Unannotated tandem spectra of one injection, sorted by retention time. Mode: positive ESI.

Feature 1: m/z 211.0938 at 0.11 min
|M/Z|norm. int.|
|---:|---:|
|105.028|17|
|111.956|5|
|149.057|100|
|150.057|12|
|186.959|5|
|189.042|6|
|198.134|7|

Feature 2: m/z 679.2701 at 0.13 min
|M/Z|norm. int.|
|---:|---:|
|149.062|5|
|337.103|34|
|338.107|12|
|364.774|5|
|365.136|100|
|365.227|6|
|366.140|26|
|403.824|6|
|408.939|5|
|512.728|4|
|525.463|4|
|529.106|5|
|546.028|5|
|553.456|5|
|560.618|4|
|561.959|4|
|585.613|6|
|586.870|5|
|605.984|5|
|613.924|4|
|616.061|6|
|663.019|5|

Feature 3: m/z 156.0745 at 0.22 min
|M/Z|norm. int.|
|---:|---:|
|84.056|1|
|87.042|2|
|93.032|2|
|95.055|1|
|110.067|45|
|111.065|1|
|112.049|2|
|127.065|2|
|128.016|9|
|130.060|2|
|133.031|1|
|133.997|1|
|137.062|1|
|146.025|6|
|151.008|1|
|156.074|100|

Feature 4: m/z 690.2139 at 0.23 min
|M/Z|norm. int.|
|---:|---:|
|264.076|6|
|345.100|10|
|347.094|6|
|353.088|8|
|365.108|13|
|426.126|3|
|434.117|3|
|509.150|2|
|516.167|2|
|527.158|100|
|528.163|16|
|529.164|3|
|597.186|4|
|690.216|55|

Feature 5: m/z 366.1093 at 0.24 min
|M/Z|norm. int.|
|---:|---:|
|185.040|44|
|186.044|5|
|203.052|100|
|204.056|9|
|366.109|96|

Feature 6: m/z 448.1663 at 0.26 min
|M/Z|norm. int.|
|---:|---:|
|88.034|5|
|106.047|100|
|127.032|6|
|132.064|2|
|133.056|2|
|134.039|3|
|145.048|15|
|149.057|3|
|151.039|2|
|155.023|3|
|163.057|11|
|180.970|3|
|193.033|2|
|200.046|2|
|219.085|3|
|225.069|2|
|259.074|3|
|263.058|2|
|272.061|10|
|280.064|4|
|281.072|15|
|362.095|16|

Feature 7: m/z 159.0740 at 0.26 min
|M/Z|norm. int.|
|---:|---:|
|84.077|5|
|87.087|4|
|98.054|5|
|109.027|6|
|110.068|4|
|112.027|6|
|112.076|4|
|113.067|45|
|114.051|11|
|115.083|13|
|127.001|7|
|128.102|4|
|142.041|5|
|155.974|5|
|157.038|6|
|159.075|100|

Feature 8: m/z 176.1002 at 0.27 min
|M/Z|norm. int.|
|---:|---:|
|75.037|3|
|95.045|2|
|112.070|4|
|113.066|9|
|114.049|4|
|116.068|5|
|119.015|2|
|125.035|3|
|128.073|2|
|129.098|4|
|130.045|2|
|130.092|9|
|133.098|2|
|142.045|3|
|157.105|2|
|158.087|4|
|159.074|100|
|163.022|3|
|176.102|25|

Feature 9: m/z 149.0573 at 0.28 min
|M/Z|norm. int.|
|---:|---:|
|84.040|7|
|85.042|4|
|102.054|5|
|102.964|1|
|103.035|1|
|105.029|11|
|116.935|2|
|127.034|2|
|128.983|1|
|130.046|10|
|130.976|1|
|131.970|1|
|133.031|3|
|137.019|2|
|139.042|2|
|149.057|100|

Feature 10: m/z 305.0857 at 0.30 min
|M/Z|norm. int.|
|---:|---:|
|111.113|7|
|117.049|7|
|130.045|10|
|159.077|13|
|161.025|10|
|170.041|10|
|172.981|11|
|187.056|7|
|211.081|12|
|225.079|7|
|225.108|9|
|226.073|6|
|227.005|11|
|238.069|9|
|245.066|7|
|254.110|9|
|255.982|10|
|258.043|7|
|259.078|9|
|290.086|7|
|303.109|11|
|305.087|100|

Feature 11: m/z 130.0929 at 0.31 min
|M/Z|norm. int.|
|---:|---:|
|83.043|4|
|84.039|100|
|85.045|4|
|93.062|4|
|111.040|5|
|112.082|71|
|116.972|4|
|119.008|5|
|130.091|61|

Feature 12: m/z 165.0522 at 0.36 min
|M/Z|norm. int.|
|---:|---:|
|102.960|6|
|103.048|4|
|118.934|5|
|119.038|17|
|120.022|7|
|121.037|4|
|121.060|5|
|122.033|5|
|123.040|100|
|123.080|6|
|124.045|7|
|126.039|7|
|137.038|5|
|137.056|8|
|146.039|7|
|147.042|19|
|154.051|7|
|163.081|4|
|165.052|49|

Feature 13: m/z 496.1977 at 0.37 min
|M/Z|norm. int.|
|---:|---:|
|119.028|3|
|132.094|3|
|136.074|19|
|141.049|3|
|147.040|3|
|165.053|24|
|166.054|6|
|176.989|4|
|182.079|100|
|183.064|5|
|183.087|11|
|261.063|3|
|309.053|3|
|313.086|3|
|328.994|3|
|337.100|7|
|338.114|6|
|349.083|4|
|351.055|4|
|361.105|3|
|365.138|9|
|412.503|4|

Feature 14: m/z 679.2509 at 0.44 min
|M/Z|norm. int.|
|---:|---:|
|185.025|4|
|244.995|7|
|289.099|4|
|301.990|4|
|337.104|40|
|338.052|4|
|338.106|12|
|348.988|6|
|365.137|100|
|365.695|5|
|366.104|5|
|366.155|10|
|381.026|6|
|416.041|7|
|429.463|4|
|447.946|4|
|454.113|5|
|485.861|4|
|493.055|5|
|522.926|4|
|557.150|5|
|618.226|6|

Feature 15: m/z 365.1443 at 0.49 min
|M/Z|norm. int.|
|---:|---:|
|93.049|35|
|185.044|56|
|229.038|56|
|243.094|37|
|255.140|68|
|258.953|37|
|259.076|56|
|280.934|28|
|297.083|100|
|303.997|39|
|363.266|33|

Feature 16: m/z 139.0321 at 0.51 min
|M/Z|norm. int.|
|---:|---:|
|81.029|7|
|133.024|14|
|135.047|6|
|139.032|100|

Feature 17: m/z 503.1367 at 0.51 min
|M/Z|norm. int.|
|---:|---:|
|139.033|6|
|231.046|5|
|233.076|12|
|260.005|7|
|270.987|7|
|271.054|5|
|283.029|5|
|305.062|7|
|316.990|5|
|326.096|5|
|337.105|8|
|338.103|5|
|339.175|6|
|341.082|42|
|342.085|9|
|343.084|8|
|370.038|6|
|394.465|6|
|436.032|10|
|439.016|5|
|455.922|6|
|503.141|100|

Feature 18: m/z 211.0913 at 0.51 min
|M/Z|norm. int.|
|---:|---:|
|86.883|5|
|87.039|9|
|87.105|5|
|95.044|4|
|99.041|4|
|105.028|26|
|126.049|5|
|140.020|4|
|149.057|100|
|150.062|4|
|151.141|7|
|163.942|4|
|168.001|4|
|168.073|4|
|176.977|5|
|188.987|4|
|195.115|5|
|199.999|5|
|201.005|4|

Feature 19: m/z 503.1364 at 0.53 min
|M/Z|norm. int.|
|---:|---:|
|95.006|5|
|116.039|5|
|192.121|4|
|216.148|6|
|272.051|4|
|286.985|4|
|289.062|8|
|293.016|4|
|303.011|4|
|309.055|4|
|320.987|4|
|337.118|6|
|339.122|4|
|341.085|13|
|386.202|4|
|387.047|4|
|388.915|5|
|389.010|4|
|455.813|5|
|496.556|5|
|501.366|4|
|503.137|100|

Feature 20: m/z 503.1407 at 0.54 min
|M/Z|norm. int.|
|---:|---:|
|180.061|6|
|185.036|6|
|189.068|8|
|193.117|6|
|209.028|6|
|216.016|6|
|247.047|7|
|273.039|6|
|292.962|8|
|305.066|8|
|310.963|6|
|326.017|6|
|340.075|10|
|341.078|8|
|342.085|15|
|350.949|8|
|380.053|6|
|384.954|9|
|384.998|7|
|389.099|6|
|471.010|6|
|503.137|100|

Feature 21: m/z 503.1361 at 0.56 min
|M/Z|norm. int.|
|---:|---:|
|91.040|7|
|155.005|5|
|178.022|10|
|189.012|8|
|202.080|8|
|227.087|5|
|263.189|8|
|272.064|6|
|277.059|5|
|288.043|7|
|310.076|6|
|317.995|5|
|325.096|14|
|327.022|6|
|340.075|12|
|341.084|47|
|373.078|6|
|386.960|7|
|391.480|6|
|483.100|7|
|493.564|5|
|503.139|100|

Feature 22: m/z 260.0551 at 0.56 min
|M/Z|norm. int.|
|---:|---:|
|115.034|30|
|125.018|33|
|135.077|28|
|145.047|24|
|152.043|45|
|157.007|39|
|157.081|29|
|158.086|24|
|165.091|28|
|172.936|44|
|173.011|40|
|176.974|24|
|178.989|26|
|199.016|29|
|200.137|37|
|203.131|39|
|208.994|30|
|213.993|29|
|224.051|30|
|232.951|43|
|243.082|35|
|260.053|100|

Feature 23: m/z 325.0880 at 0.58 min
|M/Z|norm. int.|
|---:|---:|
|85.024|9|
|136.998|10|
|173.010|8|
|180.082|11|
|182.991|9|
|184.072|19|
|187.056|5|
|188.034|6|
|189.019|7|
|192.065|8|
|199.079|6|
|207.019|9|
|228.202|9|
|232.958|6|
|255.967|5|
|256.115|7|
|259.066|8|
|278.984|6|
|289.036|12|
|323.128|10|
|325.091|100|

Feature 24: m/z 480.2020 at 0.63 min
|M/Z|norm. int.|
|---:|---:|
|120.077|58|
|164.922|7|
|166.082|100|
|167.088|22|
|184.999|7|
|197.129|6|
|197.999|9|
|200.974|7|
|233.085|8|
|267.161|8|
|290.969|10|
|299.002|7|
|300.992|10|
|337.102|54|
|338.112|18|
|348.931|6|
|358.084|10|
|371.016|11|
|387.067|6|
|390.990|7|
|436.040|7|
|454.784|10|

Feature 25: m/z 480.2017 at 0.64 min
|M/Z|norm. int.|
|---:|---:|
|120.075|17|
|121.081|11|
|149.058|8|
|166.056|7|
|166.085|100|
|167.084|15|
|168.088|6|
|193.115|9|
|199.026|6|
|225.019|5|
|230.997|7|
|263.050|6|
|277.060|6|
|314.878|6|
|318.068|5|
|318.964|9|
|321.073|6|
|337.077|8|
|337.104|24|
|366.102|6|
|405.005|8|
|436.042|8|

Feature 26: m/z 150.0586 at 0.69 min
|M/Z|norm. int.|
|---:|---:|
|105.030|100|
|140.025|14|
|150.061|47|

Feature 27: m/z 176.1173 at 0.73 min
|M/Z|norm. int.|
|---:|---:|
|94.051|6|
|113.959|5|
|116.072|6|
|123.038|6|
|124.998|8|
|132.080|5|
|147.001|6|
|149.096|7|
|153.946|7|
|157.046|6|
|157.084|6|
|159.067|7|
|159.100|15|
|176.118|100|

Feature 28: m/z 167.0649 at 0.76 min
|M/Z|norm. int.|
|---:|---:|
|84.955|45|
|102.966|9|
|109.023|6|
|120.978|8|
|125.982|24|
|139.047|8|
|141.049|24|
|142.995|7|
|143.037|5|
|143.994|9|
|144.988|6|
|145.014|7|
|145.028|7|
|155.076|8|
|156.960|8|
|162.005|6|
|165.032|6|
|167.068|100|

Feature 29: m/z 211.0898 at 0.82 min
|M/Z|norm. int.|
|---:|---:|
|105.029|41|
|106.035|6|
|116.980|8|
|123.041|7|
|136.950|8|
|143.992|14|
|149.058|100|
|149.131|6|
|161.044|7|
|179.034|6|
|192.052|9|
|195.109|10|
|197.022|6|
|199.013|13|
|199.998|5|
|211.093|18|

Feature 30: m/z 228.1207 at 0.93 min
|M/Z|norm. int.|
|---:|---:|
|95.078|7|
|99.072|6|
|105.036|9|
|113.960|7|
|127.087|8|
|128.112|9|
|130.006|6|
|137.057|7|
|141.079|7|
|146.019|9|
|149.008|10|
|149.056|7|
|153.054|13|
|163.110|6|
|167.101|6|
|181.050|13|
|193.120|6|
|209.150|11|
|211.103|13|
|211.128|6|
|211.158|6|
|228.119|100|

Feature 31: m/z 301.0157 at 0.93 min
|M/Z|norm. int.|
|---:|---:|
|163.071|6|
|169.062|8|
|180.059|5|
|185.087|7|
|186.088|33|
|187.100|8|
|191.017|4|
|204.034|5|
|206.028|7|
|211.213|5|
|213.937|4|
|218.863|4|
|221.057|100|
|221.224|4|
|222.053|5|
|223.055|42|
|224.067|7|
|227.058|4|
|258.027|4|
|271.005|4|
|274.958|5|
|279.920|4|

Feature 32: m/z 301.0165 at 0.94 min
|M/Z|norm. int.|
|---:|---:|
|106.029|3|
|157.084|4|
|163.041|2|
|170.044|2|
|185.082|6|
|186.088|16|
|191.013|2|
|204.030|4|
|206.027|4|
|221.002|3|
|221.058|100|
|222.060|6|
|223.056|25|
|231.139|3|
|267.121|3|
|299.144|2|
|299.188|3|
|301.017|11|

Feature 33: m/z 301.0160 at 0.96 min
|M/Z|norm. int.|
|---:|---:|
|185.081|9|
|186.087|9|
|191.012|3|
|204.027|3|
|205.039|6|
|208.015|2|
|214.973|3|
|219.041|5|
|220.044|2|
|221.058|100|
|222.060|11|
|223.055|18|
|230.080|3|
|238.066|3|
|254.008|2|
|261.921|2|
|301.016|13|

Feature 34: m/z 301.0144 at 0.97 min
|M/Z|norm. int.|
|---:|---:|
|95.077|2|
|105.028|2|
|131.054|3|
|157.081|7|
|168.052|2|
|184.072|3|
|185.080|9|
|186.087|9|
|187.023|2|
|187.093|2|
|211.024|3|
|219.050|6|
|220.942|2|
|221.057|100|
|222.055|8|
|223.054|17|
|230.084|2|
|243.063|3|
|246.035|3|
|301.018|17|

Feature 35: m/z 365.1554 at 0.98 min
|M/Z|norm. int.|
|---:|---:|
|76.965|16|
|157.080|21|
|173.067|16|
|187.030|18|
|193.145|31|
|219.061|18|
|221.049|13|
|233.078|100|
|237.062|24|
|244.099|17|
|251.080|18|
|264.920|18|
|268.076|26|
|271.981|21|
|282.001|15|
|285.052|16|
|290.012|18|
|301.087|18|
|308.951|16|
|341.208|16|
|344.016|18|
|363.138|22|

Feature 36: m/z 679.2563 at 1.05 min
|M/Z|norm. int.|
|---:|---:|
|323.957|4|
|335.220|3|
|337.106|43|
|337.154|3|
|338.102|4|
|365.055|4|
|365.137|100|
|366.139|19|
|366.202|5|
|367.138|4|
|367.985|3|
|376.951|3|
|387.007|4|
|419.068|4|
|424.931|3|
|483.939|3|
|495.517|4|
|520.924|3|
|536.002|3|
|581.120|3|
|587.840|4|
|600.134|3|

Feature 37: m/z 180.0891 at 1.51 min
|M/Z|norm. int.|
|---:|---:|
|84.957|10|
|85.024|7|
|95.082|5|
|107.081|7|
|129.020|5|
|140.935|6|
|143.103|31|
|144.058|9|
|161.059|7|
|162.076|5|
|171.083|93|
|180.090|100|

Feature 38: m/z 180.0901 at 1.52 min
|M/Z|norm. int.|
|---:|---:|
|80.902|7|
|125.096|11|
|139.955|6|
|143.097|5|
|147.047|4|
|157.037|8|
|159.023|9|
|162.075|7|
|171.084|100|
|174.979|4|
|180.089|71|

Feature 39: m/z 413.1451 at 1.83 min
|M/Z|norm. int.|
|---:|---:|
|149.022|6|
|149.060|10|
|157.082|5|
|189.047|5|
|219.054|5|
|223.004|5|
|225.107|6|
|237.108|6|
|240.030|6|
|251.067|6|
|251.090|5|
|255.110|6|
|273.011|6|
|276.981|7|
|279.013|6|
|283.028|12|
|300.024|11|
|318.999|10|
|324.019|5|
|334.004|5|
|372.088|6|
|413.144|100|

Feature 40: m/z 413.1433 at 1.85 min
|M/Z|norm. int.|
|---:|---:|
|96.918|5|
|97.099|5|
|129.090|5|
|149.058|12|
|189.050|7|
|225.132|4|
|227.022|6|
|237.061|7|
|247.980|5|
|251.088|5|
|257.090|4|
|261.033|4|
|264.089|5|
|265.748|9|
|280.099|7|
|296.058|5|
|319.147|5|
|322.047|6|
|323.997|4|
|331.099|5|
|358.980|6|
|413.145|100|

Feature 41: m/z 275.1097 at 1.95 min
|M/Z|norm. int.|
|---:|---:|
|165.089|3|
|189.042|3|
|209.945|4|
|213.927|4|
|218.068|3|
|219.058|4|
|220.885|4|
|221.114|5|
|235.084|5|
|252.934|5|
|257.059|4|
|259.114|5|
|259.163|3|
|264.995|3|
|275.110|100|

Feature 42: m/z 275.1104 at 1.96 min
|M/Z|norm. int.|
|---:|---:|
|111.037|7|
|139.029|6|
|149.090|8|
|154.942|8|
|183.094|5|
|186.924|5|
|187.091|11|
|195.015|6|
|201.023|6|
|213.930|7|
|230.889|7|
|234.949|6|
|275.111|100|

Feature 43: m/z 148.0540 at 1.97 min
|M/Z|norm. int.|
|---:|---:|
|105.031|100|
|105.063|46|
|115.005|26|
|134.026|41|
|148.056|64|

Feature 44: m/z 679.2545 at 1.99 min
|M/Z|norm. int.|
|---:|---:|
|243.094|3|
|301.103|4|
|334.080|4|
|337.101|60|
|338.106|7|
|339.112|7|
|343.996|4|
|364.982|4|
|365.137|100|
|366.139|37|
|367.138|7|
|396.103|4|
|401.451|4|
|426.049|5|
|446.223|4|
|453.067|7|
|472.916|4|
|475.122|4|
|485.976|5|
|530.540|4|
|576.554|4|
|677.188|4|

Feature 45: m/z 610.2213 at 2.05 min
|M/Z|norm. int.|
|---:|---:|
|176.103|18|
|267.159|9|
|268.125|10|
|303.091|100|
|304.091|14|
|337.111|24|
|338.113|22|
|341.005|8|
|365.137|20|
|366.170|8|
|375.108|12|
|400.936|8|
|421.014|7|
|432.981|7|
|433.016|7|
|435.121|16|
|457.090|8|
|478.132|14|
|546.614|8|
|546.756|8|
|594.169|8|
|605.613|9|

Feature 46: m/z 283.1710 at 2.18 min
|M/Z|norm. int.|
|---:|---:|
|89.023|6|
|89.056|62|
|107.063|5|
|110.072|5|
|133.084|100|
|134.087|8|
|135.091|4|
|161.131|4|
|177.111|19|
|178.108|5|
|178.993|7|
|191.013|5|
|201.038|5|
|201.079|4|
|204.103|4|
|235.046|5|
|237.105|6|
|239.144|8|
|265.135|6|
|266.037|4|
|281.167|6|
|283.174|62|

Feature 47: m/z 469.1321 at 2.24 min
|M/Z|norm. int.|
|---:|---:|
|139.041|6|
|151.038|8|
|153.015|6|
|167.067|6|
|249.097|5|
|255.126|8|
|261.107|7|
|269.121|6|
|270.095|5|
|281.140|5|
|300.733|6|
|319.122|6|
|320.102|5|
|370.120|7|
|379.152|6|
|387.155|6|
|394.153|7|
|407.135|13|
|414.130|5|
|448.176|8|
|467.192|6|
|469.132|100|

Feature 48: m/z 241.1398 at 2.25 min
|M/Z|norm. int.|
|---:|---:|
|100.041|7|
|137.062|7|
|148.019|5|
|164.082|9|
|165.048|10|
|194.080|7|
|196.051|6|
|197.013|10|
|197.129|5|
|204.005|5|
|205.077|5|
|207.150|8|
|211.933|9|
|220.150|9|
|235.044|14|
|241.141|100|

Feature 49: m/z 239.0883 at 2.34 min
|M/Z|norm. int.|
|---:|---:|
|87.035|14|
|105.032|22|
|111.081|23|
|112.140|17|
|124.033|17|
|137.092|14|
|153.092|35|
|159.075|14|
|167.104|14|
|169.052|18|
|178.091|19|
|179.063|20|
|181.050|35|
|193.053|17|
|195.098|17|
|200.047|23|
|201.040|21|
|203.111|22|
|214.052|20|
|221.114|23|
|222.071|40|
|239.085|100|

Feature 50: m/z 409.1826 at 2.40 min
|M/Z|norm. int.|
|---:|---:|
|85.025|3|
|87.089|3|
|139.037|6|
|141.090|3|
|180.076|3|
|181.121|4|
|209.078|14|
|216.079|3|
|236.141|3|
|237.038|3|
|244.080|3|
|249.111|11|
|251.058|4|
|259.070|3|
|268.087|4|
|293.116|3|
|317.098|5|
|318.127|3|
|322.119|3|
|349.184|8|
|407.188|91|
|409.182|100|

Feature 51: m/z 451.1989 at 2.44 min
|M/Z|norm. int.|
|---:|---:|
|91.034|24|
|152.992|41|
|167.067|70|
|173.080|30|
|193.085|27|
|195.099|30|
|221.078|41|
|239.071|25|
|239.126|50|
|275.129|26|
|283.164|26|
|297.083|29|
|330.146|26|
|341.095|43|
|346.132|36|
|347.151|100|
|348.150|29|
|360.141|28|
|421.209|27|
|435.237|27|
|449.159|30|
|449.222|29|

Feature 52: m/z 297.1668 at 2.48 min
|M/Z|norm. int.|
|---:|---:|
|123.121|7|
|147.083|6|
|151.005|6|
|167.075|5|
|173.130|7|
|175.046|7|
|178.999|7|
|181.046|7|
|181.083|6|
|182.082|6|
|189.007|6|
|191.070|6|
|193.036|6|
|244.098|8|
|251.127|5|
|253.154|6|
|265.106|5|
|269.979|7|
|273.075|6|
|295.078|6|
|295.183|5|
|297.167|100|

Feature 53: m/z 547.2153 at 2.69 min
|M/Z|norm. int.|
|---:|---:|
|155.169|7|
|185.087|5|
|197.076|6|
|199.101|5|
|205.079|10|
|215.095|6|
|217.128|6|
|233.078|13|
|249.109|7|
|267.157|20|
|277.145|5|
|306.136|6|
|307.154|25|
|308.934|6|
|337.102|84|
|338.109|19|
|358.115|6|
|419.185|7|
|454.656|5|
|533.315|6|
|545.189|16|
|547.213|100|

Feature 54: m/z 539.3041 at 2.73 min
|M/Z|norm. int.|
|---:|---:|
|181.099|1|
|187.060|1|
|223.103|1|
|266.097|2|
|267.157|15|
|268.160|4|
|293.133|4|
|293.164|1|
|297.169|1|
|313.103|2|
|318.279|1|
|329.089|4|
|329.150|1|
|337.111|3|
|357.184|1|
|379.121|2|
|409.089|2|
|432.131|2|
|445.129|1|
|458.660|2|
|493.741|1|
|539.302|100|

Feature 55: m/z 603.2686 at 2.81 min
|M/Z|norm. int.|
|---:|---:|
|89.056|2|
|103.070|3|
|147.099|3|
|227.059|3|
|245.066|6|
|263.081|9|
|291.119|4|
|337.109|3|
|365.136|2|
|415.164|100|
|416.168|19|
|417.168|4|
|419.153|2|
|433.176|4|
|601.285|2|

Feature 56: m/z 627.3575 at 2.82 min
|M/Z|norm. int.|
|---:|---:|
|209.125|3|
|276.939|3|
|297.146|4|
|309.173|6|
|310.167|4|
|311.143|5|
|311.188|3|
|323.186|3|
|325.196|5|
|354.192|3|
|365.133|4|
|382.187|5|
|403.131|3|
|437.151|16|
|437.209|3|
|438.166|3|
|439.168|3|
|541.031|3|
|624.033|33|
|625.222|3|
|625.262|5|
|627.357|100|

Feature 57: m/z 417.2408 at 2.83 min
|M/Z|norm. int.|
|---:|---:|
|89.056|52|
|133.081|22|
|144.057|12|
|144.071|11|
|161.060|16|
|166.087|34|
|167.069|100|
|178.065|11|
|193.083|25|
|207.064|15|
|210.115|12|
|225.146|14|
|245.070|22|
|251.094|12|
|253.108|12|
|262.134|13|
|319.098|19|
|323.656|13|
|401.152|36|
|415.107|27|
|415.158|13|
|417.235|27|

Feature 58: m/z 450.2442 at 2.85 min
|M/Z|norm. int.|
|---:|---:|
|127.006|2|
|133.082|3|
|165.050|3|
|165.082|2|
|166.090|2|
|167.068|2|
|177.107|4|
|203.086|2|
|210.121|3|
|233.085|2|
|235.133|2|
|265.089|2|
|267.087|2|
|295.151|2|
|307.215|2|
|342.177|2|
|439.751|2|
|440.659|2|
|447.737|6|
|448.249|3|
|448.295|2|
|450.245|100|

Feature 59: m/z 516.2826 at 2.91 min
|M/Z|norm. int.|
|---:|---:|
|89.055|6|
|119.077|3|
|133.083|3|
|133.098|4|
|135.116|6|
|145.049|6|
|166.085|3|
|175.146|6|
|191.142|11|
|193.157|11|
|194.162|3|
|209.152|6|
|211.167|36|
|212.171|5|
|307.096|4|
|307.155|6|
|505.789|3|
|513.269|6|
|513.784|5|
|513.806|5|
|514.278|3|
|516.282|100|

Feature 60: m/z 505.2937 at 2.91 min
|M/Z|norm. int.|
|---:|---:|
|89.053|35|
|107.064|12|
|131.068|11|
|133.081|100|
|144.077|25|
|149.056|10|
|153.076|13|
|155.096|17|
|163.072|14|
|166.089|41|
|177.110|80|
|188.095|18|
|203.170|10|
|210.113|30|
|283.161|11|
|293.096|17|
|293.130|19|
|293.168|11|
|295.198|12|
|320.029|10|
|388.100|10|
|502.253|15|

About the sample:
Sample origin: Homo sapiens
MS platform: maXis
Clinical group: healthy
Material: skin
Project: DrugMetabolism
